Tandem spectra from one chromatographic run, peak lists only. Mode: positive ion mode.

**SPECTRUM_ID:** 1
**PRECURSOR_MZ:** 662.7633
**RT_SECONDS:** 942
mz abundance
218.053 0.12
336.009 0.66
336.774 0.15
337.010 0.07
337.905 0.10
448.985 0.12
450.959 0.07
464.897 0.08
495.090 0.13
497.084 0.12
502.959 0.07
533.180 0.07
543.268 0.10
549.111 1.00
550.256 0.13
557.303 0.07
579.244 0.33
580.306 0.17
581.350 0.16
607.120 0.17
646.272 0.08
647.218 0.09
$$$$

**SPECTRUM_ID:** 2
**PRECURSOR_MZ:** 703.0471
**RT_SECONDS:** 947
mz abundance
215.846 0.16
364.116 0.15
415.960 0.20
418.959 1.00
429.990 0.14
477.055 0.37
507.147 0.14
514.397 0.37
516.291 0.27
526.272 0.18
569.139 0.58
570.210 0.18
570.463 0.32
587.303 0.12
615.149 0.16
635.399 0.13
636.303 0.24
655.459 0.12
656.318 0.30
665.303 0.19
674.334 0.13
701.435 0.57
$$$$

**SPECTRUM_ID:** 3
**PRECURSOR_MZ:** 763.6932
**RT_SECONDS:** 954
mz abundance
381.897 0.43
424.023 0.39
467.084 0.48
472.960 0.32
475.085 0.28
497.085 0.24
505.171 0.29
516.804 0.55
533.652 0.95
554.897 0.21
561.303 0.41
563.303 0.23
569.303 0.42
614.366 0.31
634.428 1.00
682.459 0.43
683.232 0.36
699.867 0.30
704.803 0.20
740.366 0.32
$$$$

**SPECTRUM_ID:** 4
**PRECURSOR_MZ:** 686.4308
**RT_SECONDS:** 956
mz abundance
358.085 0.15
359.897 0.27
437.085 0.15
439.091 0.21
448.006 0.26
458.276 0.25
466.144 0.14
496.186 0.22
505.114 0.14
524.116 0.15
539.218 0.18
554.241 0.18
561.208 0.20
563.300 0.19
619.273 0.14
632.742 0.28
640.185 1.00
641.190 0.29
667.367 0.22
667.868 0.15
679.367 0.16
684.416 0.24
$$$$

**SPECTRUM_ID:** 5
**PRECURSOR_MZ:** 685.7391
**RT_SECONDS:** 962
mz abundance
197.147 0.31
244.991 0.34
255.084 0.29
348.022 0.65
447.462 0.51
456.991 0.33
467.048 0.64
498.179 0.75
506.272 0.45
552.741 0.35
592.178 0.59
597.241 0.36
601.806 0.55
603.359 0.46
604.209 1.00
628.180 0.34
634.303 0.37
639.916 0.74
640.289 0.91
641.243 0.91
651.742 0.45
677.459 0.44
$$$$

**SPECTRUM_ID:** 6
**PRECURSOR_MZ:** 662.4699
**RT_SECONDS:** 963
mz abundance
283.271 0.21
334.960 0.14
336.111 0.69
336.942 0.18
353.918 0.07
374.991 0.14
448.900 0.32
449.078 0.11
473.459 0.15
501.295 0.19
505.171 0.80
506.084 0.20
507.098 0.35
549.172 1.00
550.189 0.45
551.274 0.10
575.241 0.09
579.203 0.53
580.196 0.08
581.034 0.15
581.217 0.21
644.356 0.23
$$$$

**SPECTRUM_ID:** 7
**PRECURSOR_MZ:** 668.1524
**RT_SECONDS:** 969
mz abundance
586.345 0.18
587.324 1.00
588.300 0.22
589.296 0.04
$$$$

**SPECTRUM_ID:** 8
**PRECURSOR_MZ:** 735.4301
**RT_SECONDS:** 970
mz abundance
374.990 0.07
516.116 0.09
519.304 0.10
568.711 0.11
571.259 0.23
574.213 0.11
575.209 0.09
576.210 0.11
615.371 1.00
616.365 0.50
617.371 0.18
620.272 0.08
621.240 0.07
628.365 0.10
631.292 0.08
641.428 0.07
654.241 0.72
655.461 0.08
711.897 0.10
719.867 0.11
721.460 0.11
733.374 0.07
$$$$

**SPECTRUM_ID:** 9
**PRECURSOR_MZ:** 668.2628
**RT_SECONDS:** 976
mz abundance
226.928 0.23
242.928 0.33
286.964 0.56
292.990 0.59
339.990 0.33
399.105 0.20
490.210 0.26
499.209 0.47
531.242 0.19
556.459 1.00
586.258 0.83
587.242 0.91
587.527 0.58
609.078 0.16
611.180 0.16
621.544 0.22
622.303 0.81
623.584 0.27
634.428 0.37
649.647 0.67
650.428 0.78
666.397 0.53
$$$$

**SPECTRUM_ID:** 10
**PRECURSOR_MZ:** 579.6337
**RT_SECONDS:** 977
mz abundance
226.887 0.42
290.897 0.18
307.021 0.09
333.209 0.23
346.897 0.14
350.959 0.48
399.053 0.10
404.147 0.23
408.084 0.08
442.209 0.24
444.303 0.39
447.022 0.15
467.022 0.17
496.159 0.31
497.107 1.00
515.241 0.12
516.490 0.43
526.304 0.18
534.991 0.34
561.334 0.23
562.087 0.23
562.340 0.26
$$$$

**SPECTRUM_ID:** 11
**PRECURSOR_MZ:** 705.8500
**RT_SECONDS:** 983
mz abundance
233.000 0.72
301.923 1.00
388.986 0.76
409.056 0.78
437.053 0.69
440.772 0.74
444.979 0.80
447.012 0.53
448.208 0.69
466.076 0.96
487.212 0.58
524.170 0.64
524.711 0.98
525.704 0.59
532.210 0.88
554.214 0.45
563.211 0.78
582.241 0.67
611.153 0.54
622.288 0.59
679.344 0.79
687.086 0.82
$$$$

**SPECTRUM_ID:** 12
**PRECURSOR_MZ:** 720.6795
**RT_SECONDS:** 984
mz abundance
247.857 0.18
304.898 0.09
343.991 0.12
402.053 0.07
481.584 0.18
525.210 0.09
527.284 0.15
531.526 0.21
547.329 0.11
554.272 0.13
558.178 0.12
583.334 0.07
603.208 0.09
611.241 0.07
640.271 1.00
640.763 0.16
641.391 0.12
662.843 0.13
663.366 0.13
665.587 0.07
670.834 0.08
705.408 0.12
$$$$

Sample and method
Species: Fungi
Acquired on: amaZon X
Preparation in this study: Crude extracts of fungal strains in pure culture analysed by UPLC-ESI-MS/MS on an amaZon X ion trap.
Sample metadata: method: UPLC-ESI-MS/MS, amaZon X; setting: root endosphere isolate; material: crude extract of pure fungal culture
Study: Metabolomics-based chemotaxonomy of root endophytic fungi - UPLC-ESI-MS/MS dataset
